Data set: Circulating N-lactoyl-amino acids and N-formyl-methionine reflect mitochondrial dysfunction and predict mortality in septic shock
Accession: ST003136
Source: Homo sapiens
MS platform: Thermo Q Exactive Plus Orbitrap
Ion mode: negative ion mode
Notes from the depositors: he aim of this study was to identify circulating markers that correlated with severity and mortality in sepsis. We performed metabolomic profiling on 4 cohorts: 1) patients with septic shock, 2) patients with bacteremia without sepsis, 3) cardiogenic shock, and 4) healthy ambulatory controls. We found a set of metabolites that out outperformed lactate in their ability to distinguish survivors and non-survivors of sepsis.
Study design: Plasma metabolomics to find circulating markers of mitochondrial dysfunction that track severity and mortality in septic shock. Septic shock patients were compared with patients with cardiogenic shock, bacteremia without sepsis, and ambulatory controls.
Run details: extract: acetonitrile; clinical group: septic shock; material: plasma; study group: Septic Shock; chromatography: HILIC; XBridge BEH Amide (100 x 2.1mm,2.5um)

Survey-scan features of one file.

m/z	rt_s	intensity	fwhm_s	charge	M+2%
443.175	87	8.3e5	5	1	-
151.040	87	8.2e5	5	-	-
245.569	87	7.1e5	3	-	-
185.155	87	6.8e5	5	-	-
245.020	87	6.0e5	5	-	-
223.054	87	5.7e5	3	-	-
287.104	87	5.7e5	3	-	-
179.038	87	5.6e5	5	-	-
291.197	87	5.2e5	6	-	-
144.046	87	4.6e5	3	-	-
156.067	87	3.0e5	5	-	-
296.119	87	2.8e5	3	-	-
239.060	87	2.8e5	5	-	-
300.638	87	2.7e5	7	-	-
291.125	87	2.5e5	5	-	-
209.155	87	2.1e5	5	-	-
373.187	87	1.8e5	5	-	-
414.058	87	1.5e5	6	-	-
398.063	87	1.4e5	10	-	-
272.638	87	9.5e4	6	-	-
223.134	88	8.5e5	5	-	-
142.051	88	4.6e5	7	-	-
96.009	88	2.6e5	27	-	-
219.139	88	2.4e5	5	-	-
312.823	88	2.3e5	15	-	-
419.208	88	2.2e5	5	-	-
329.176	88	1.9e5	6	-	-
317.059	88	1.4e5	5	-	-
178.088	88	1.1e5	6	-	-
112.040	88	9.1e4	14	-	-
113.036	88	6.3e4	7	-	-
375.203	90	6.4e5	6	-	-
359.187	90	5.1e5	6	-	-
480.279	90	3.6e5	8	-	-
255.133	90	3.4e5	8	-	-
890.592	90	3.0e5	5	1	-
847.560	90	2.8e5	7	-	-
226.068	90	2.4e5	7	-	-
452.314	90	2.4e5	6	-	-
476.248	90	2.3e5	6	-	-
379.198	90	2.3e5	5	-	-
415.174	90	2.0e5	5	-	-
149.134	90	1.8e5	6	-	-
849.575	90	1.6e5	5	-	-
470.258	90	1.2e5	6	-	-
444.243	90	1.2e5	6	-	-
203.083	90	1.2e5	8	-	-
282.208	90	1.2e5	7	-	-
442.227	90	1.1e5	7	-	-
593.479	91	5.9e5	9	1	-
209.119	91	4.7e5	7	-	-
823.561	91	4.0e5	7	-	-
260.024	91	3.7e5	9	-	-
265.181	91	3.6e5	7	-	-
473.364	91	3.1e5	6	1	-
192.981	91	2.7e5	9	-	-
331.192	91	2.4e5	5	-	-
191.046	91	1.9e5	7	-	-
573.453	91	1.9e5	8	1	-
309.171	91	1.8e5	7	-	-
361.239	91	1.7e5	8	-	-
851.594	91	1.7e5	8	-	-
245.093	91	1.7e5	6	-	-
220.147	91	1.7e5	5	-	-
575.468	91	1.6e5	8	-	-
426.298	91	1.5e5	6	-	-
368.219	91	1.4e5	5	-	-
424.282	91	1.3e5	5	-	-
404.208	91	1.2e5	6	-	-
519.406	91	1.0e5	5	-	-
489.359	91	9.8e4	8	-	-
577.484	91	9.5e4	7	-	-
466.228	91	8.9e4	5	-	-
177.067	91	8.3e4	6	-	-
821.545	91	7.9e4	5	-	-
447.349	91	7.5e4	7	-	-
788.523	92	7.9e5	5	1	-
772.529	92	7.4e5	5	-	-
293.630	92	6.9e5	6	2	-
445.333	92	6.4e5	6	1	-
748.529	92	6.2e5	5	1	-
236.106	92	5.9e5	6	-	-
595.495	92	4.1e5	8	1	-
774.545	92	3.8e5	6	1	-
591.464	92	2.2e5	5	-	-
342.204	92	2.2e5	5	-	-
825.577	92	2.0e5	7	-	-
320.085	92	1.8e5	6	-	-
181.124	92	1.6e5	7	-	-
431.317	92	1.3e5	9	-	-
517.390	92	1.3e5	9	-	-
147.118	92	1.2e5	6	-	-
175.051	92	8.3e4	5	-	-
173.072	92	6.8e4	6	-	-
213.063	93	7.8e5	8	-	-
110.036	93	6.6e5	7	-	-
284.223	93	5.8e5	6	-	-
740.523	93	5.5e5	6	-	-
231.076	93	4.0e5	7	-	-
340.188	93	3.3e5	6	-	-
216.063	93	3.0e5	8	-	-
557.363	93	2.8e5	5	-	-
127.028	93	2.1e5	6	-	-
750.544	93	2.1e5	5	-	-
255.070	93	1.5e5	10	-	-
152.986	93	5.9e4	6	-	-
742.540	94	8.5e5	5	1	-
799.561	94	8.4e5	8	1	-
135.057	94	6.3e5	29	-	-
363.218	94	4.6e5	6	-	-
814.561	94	4.5e5	7	1	-
801.576	94	3.8e5	9	1	-
714.509	94	3.6e5	5	-	-
195.033	94	3.0e5	6	-	-
827.594	94	2.8e5	9	1	-
95.025	94	2.8e5	14	-	-
292.622	94	2.7e5	5	-	-
90.734	94	2.6e5	6	-	-
610.840	94	2.5e5	6	-	-
227.998	94	2.5e5	8	-	-
429.301	94	2.2e5	8	-	-
171.012	94	2.1e5	6	-	-
195.103	94	2.1e5	6	-	-
453.232	94	1.4e5	7	-	-
335.223	94	1.2e5	12	-	-
90.845	94	1.2e5	5	-	-
171.054	94	1.1e5	5	-	-
790.564	95	8.5e5	6	1	11
387.186	95	8.2e5	6	1	-
155.108	95	4.5e5	7	-	-
79.957	95	4.2e5	13	-	-
529.332	95	3.3e5	5	-	-
219.078	95	3.0e5	6	-	-
194.046	95	2.9e5	5	-	-
285.615	95	2.7e5	6	-	-
277.599	95	2.2e5	6	-	-
179.035	95	1.6e5	5	-	-
191.108	95	1.4e5	13	-	-
287.620	95	1.3e5	8	-	-
401.165	95	1.2e5	7	-	-
373.169	95	1.1e5	7	-	-
408.239	95	1.0e5	7	-	-
112.052	95	7.0e4	33	-	-
107.050	97	8.3e5	6	-	-
101.025	97	7.7e5	7	-	-
509.289	97	7.0e5	3	-	-
253.145	97	6.5e5	6	-	-
183.103	97	5.8e5	6	-	-
501.301	97	4.9e5	5	-	-
175.025	97	4.3e5	5	-	-
241.087	97	4.0e5	5	-	-
186.052	97	3.6e5	5	-	-
163.040	97	3.5e5	3	-	-
861.551	97	3.4e5	3	-	-
112.015	97	3.1e5	5	-	-
537.417	97	2.8e5	6	-	-
285.207	97	2.6e5	5	-	-
281.620	97	2.2e5	5	-	-
883.534	97	2.2e5	3	-	-
313.239	97	2.1e5	7	-	-
136.040	97	2.1e5	30	-	-
315.254	97	2.0e5	6	-	-
287.223	97	2.0e5	6	-	-
496.275	97	1.9e5	5	-	-
128.035	97	1.9e5	10	-	-
311.223	97	1.9e5	6	-	-
562.252	97	1.8e5	5	-	-
437.085	97	1.7e5	5	-	-
465.126	97	1.6e5	6	-	-
399.149	97	1.6e5	8	-	-
261.062	97	1.5e5	3	-	-
294.620	97	1.5e5	7	-	-
181.087	97	1.5e5	5	-	-
221.119	97	1.5e5	5	-	-
484.238	97	1.4e5	5	-	-
168.042	97	1.4e5	9	-	-
293.140	97	1.3e5	12	-	-
227.166	97	1.3e5	10	-	-
308.636	97	1.2e5	5	-	-
509.385	97	1.2e5	6	-	-
234.065	97	1.1e5	9	-	-
199.098	97	8.8e4	6	-	-
155.072	97	8.7e4	15	-	-
136.892	97	8.3e4	5	-	-
333.208	97	7.7e4	6	-	-
461.328	97	6.6e4	9	-	-
411.203	98	8.6e5	5	-	-
98.025	98	7.2e5	12	-	-
170.074	98	7.2e5	5	-	-
262.070	98	7.1e5	6	-	-
247.083	98	5.8e5	8	2	-
413.182	98	5.1e5	6	-	-
173.118	98	4.6e5	8	-	-
423.203	98	4.0e5	5	-	-
169.066	98	4.0e5	5	-	-
399.203	98	3.8e5	5	-	-
185.097	98	3.6e5	5	-	-
158.037	98	3.5e5	5	-	-
199.134	98	3.4e5	5	-	-
548.183	98	3.1e5	5	-	-
113.025	98	2.9e5	6	-	-
240.057	98	2.9e5	6	-	-
300.120	98	2.6e5	6	-	-
138.056	98	2.5e5	11	-	-
266.607	98	2.4e5	5	-	-
381.192	98	2.3e5	5	-	-
497.349	98	2.0e5	3	-	-
759.567	98	2.0e5	5	-	-
761.581	98	2.0e5	5	-	-
451.162	98	2.0e5	3	-	-
457.155	98	1.8e5	5	-	-
401.219	98	1.7e5	5	-	-
511.364	98	1.7e5	5	-	-
425.201	98	1.7e5	7	-	-
149.024	98	1.6e5	5	-	-
593.370	98	1.5e5	5	-	-
257.176	98	1.4e5	3	-	-
193.062	98	1.3e5	7	-	-
309.208	98	1.2e5	5	-	-
283.192	98	1.2e5	10	-	-
256.078	98	1.1e5	5	-	-
156.013	98	9.9e4	117	-	-
123.045	98	9.7e4	9	-	-
535.401	98	9.4e4	5	-	-
408.113	98	7.9e4	7	-	-
427.217	98	6.9e4	14	-	-
423.239	99	7.5e5	6	1	-
165.056	99	3.8e5	7	-	-
577.375	99	3.4e5	8	1	-
85.030	99	3.2e5	15	-	-
113.036	99	2.0e5	12	-	-
428.230	99	1.4e5	4	-	-
329.234	99	9.5e4	8	-	-
397.187	99	9.2e4	7	-	-
135.045	99	8.6e4	26	-	-
239.049	100	3.5e5	9	2	-
335.152	100	3.1e5	8	2	-
211.059	100	2.9e5	15	-	-
358.076	100	2.0e5	6	-	-
493.281	100	1.7e5	5	-	-
267.631	100	1.3e5	6	-	-
457.281	100	8.6e4	7	-	-
626.347	100	8.0e4	5	-	-
575.359	100	5.9e4	6	-	-
582.379	101	4.5e5	6	1	-
117.071	101	4.0e5	6	-	-
129.092	101	3.4e5	16	-	-
397.223	101	3.3e5	5	1	-
129.104	101	2.5e5	8	-	-
213.086	101	2.1e5	6	-	-
299.639	101	2.0e5	6	-	-
329.650	101	1.3e5	4	-	-
600.285	101	1.1e5	5	-	-
343.149	101	1.1e5	6	-	-
128.072	101	7.8e4	13	-	-
373.187	101	7.7e4	5	-	-
819.552	101	7.6e4	11	-	-
344.053	102	7.0e5	6	1	-
510.253	102	4.2e5	6	1	27
580.363	102	3.8e5	6	1	-
255.621	102	3.6e5	5	2	-
129.007	102	3.1e5	13	-	-
215.010	102	2.1e5	39	-	-
249.008	102	1.4e5	11	-	-
602.347	102	1.1e5	5	-	-
190.033	102	9.7e4	5	-	-
329.115	102	8.7e4	7	-	-
361.224	102	8.6e4	6	-	-
334.162	102	8.5e4	7	-	-
460.220	102	7.8e4	5	-	-
561.332	102	7.0e4	5	-	-
428.274	102	6.6e4	19	-	-
282.992	102	6.4e4	20	-	-
375.114	104	7.0e5	5	1	-
449.255	104	6.3e5	6	1	-
261.631	104	4.9e5	6	2	-
578.347	104	4.8e5	6	1	-
524.279	104	4.2e5	6	1	-
370.135	104	2.8e5	6	2	-
300.200	104	2.5e5	5	-	-
480.310	104	2.3e5	5	-	-
481.281	104	2.2e5	7	-	-
500.279	104	2.1e5	6	1	-
459.297	104	2.0e5	9	-	-
537.331	104	1.8e5	5	-	-
646.219	104	1.6e5	6	-	-
371.171	104	1.6e5	6	-	-
260.623	104	1.4e5	7	-	-
657.332	104	1.4e5	5	-	-
254.117	104	1.0e5	5	-	-
552.331	104	1.0e5	5	-	-
347.171	104	1.0e5	6	-	-
110.976	104	9.2e4	9	-	-
557.320	104	9.0e4	5	-	-
252.607	104	8.5e4	5	-	-
329.662	104	7.6e4	5	-	-
110.025	104	5.1e4	52	-	-
111.009	104	5.1e4	12	-	-
327.155	105	3.3e5	8	2	-
478.295	105	3.1e5	6	-	-
512.269	105	1.9e5	5	-	-
288.610	105	1.1e5	14	-	-
164.986	105	7.8e4	17	-	-
821.567	105	7.5e4	9	-	-
161.914	105	5.3e4	8	-	-
476.279	106	1.8e5	8	-	-
326.147	106	1.4e5	7	2	-
847.582	106	5.8e4	7	-	-
137.036	106	4.0e4	12	-	-
191.056	106	3.8e4	6	-	-
146.966	107	7.2e5	9	-	-
452.279	107	9.2e4	6	-	-
214.034	107	8.2e4	11	-	-
474.198	107	5.5e4	7	-	-
503.323	107	5.1e4	7	-	-
516.172	108	3.6e5	6	-	-
179.058	108	7.0e4	15	-	-
393.037	108	6.5e4	13	-	-
281.101	108	6.3e4	12	-	-
412.206	108	5.5e4	14	-	-
762.585	108	4.3e4	6	-	-
433.281	108	3.2e4	6	-	-
394.057	109	2.6e5	9	-	-
164.035	109	1.0e5	20	-	-
169.018	109	6.3e4	11	-	-
149.061	109	5.9e4	24	-	-
601.135	109	4.7e4	9	-	-
281.176	109	4.2e4	9	-	-
461.124	109	4.1e4	5	-	-
285.208	109	3.2e4	6	-	-
117.030	111	2.7e5	11	-	-
129.031	111	2.2e5	11	-	-
223.065	111	9.2e4	9	-	-
102.038	111	6.0e4	50	-	-
257.070	111	5.2e4	13	-	-
228.034	111	4.7e4	14	-	-
112.041	111	4.5e4	17	-	-
141.056	111	4.0e4	13	-	-
170.046	111	3.8e4	5	-	-
129.020	111	3.5e4	11	-	-
448.243	111	3.3e4	7	-	-
268.998	112	2.8e5	9	-	-
251.114	112	7.9e4	12	-	-
239.129	112	7.0e4	24	-	-
311.104	112	6.7e4	21	-	-
134.007	112	5.4e4	15	-	-
256.078	112	5.2e4	12	-	-
268.639	112	4.9e4	5	-	-
240.559	112	4.8e4	32	-	-
281.977	112	4.8e4	11	-	-
133.051	112	4.7e4	8	-	-
295.087	112	4.5e4	8	-	-
222.992	112	3.5e4	7	-	-
427.270	113	2.4e5	13	-	-
331.061	113	1.8e5	12	-	-
165.019	113	1.6e5	17	-	-
171.103	113	1.6e5	42	-	-
127.077	113	1.5e5	19	-	-
133.992	113	1.1e5	13	-	-
168.981	113	6.4e4	11	-	-
213.044	113	4.4e4	6	-	-
199.019	113	4.2e4	5	-	-
147.012	113	4.1e4	12	-	-
374.082	114	4.4e5	32	-	-
362.042	114	2.9e5	12	-	-
397.223	114	1.2e5	27	-	-
275.187	114	8.8e4	20	-	-
631.114	114	8.3e4	6	-	-
239.060	114	5.4e4	47	-	-
197.118	114	4.8e4	17	-	-
332.098	114	4.8e4	23	-	-
140.969	114	4.2e4	6	-	-
116.035	114	4.0e4	17	-	-
99.046	114	3.5e4	18	-	-
136.060	114	3.5e4	19	-	-
414.073	115	1.7e5	8	-	-
516.188	115	1.2e5	8	-	-
516.197	115	1.1e5	25	-	-
188.072	115	9.3e4	19	-	-
319.213	115	5.6e4	17	-	-
417.083	115	5.1e4	6	-	-
632.205	115	5.0e4	13	-	-
457.050	115	3.8e4	8	-	-
209.082	115	3.3e4	9	-	-
87.045	117	5.8e5	21	-	-
231.160	117	1.3e5	30	-	-
295.123	117	4.5e4	9	-	-
211.098	117	4.4e4	15	-	-
189.113	117	3.9e4	12	-	-
253.135	117	3.5e4	8	-	-
197.043	118	1.0e5	17	-	-
398.971	119	3.0e5	23	1	-
816.209	119	2.8e5	23	1	-
455.056	119	1.2e5	11	-	-
221.067	119	1.1e5	15	-	-
517.286	119	1.0e5	19	-	-
473.261	119	9.7e4	14	-	-
120.046	119	7.8e4	21	-	-
644.105	119	4.5e4	11	-	-
160.041	119	4.1e4	7	-	-
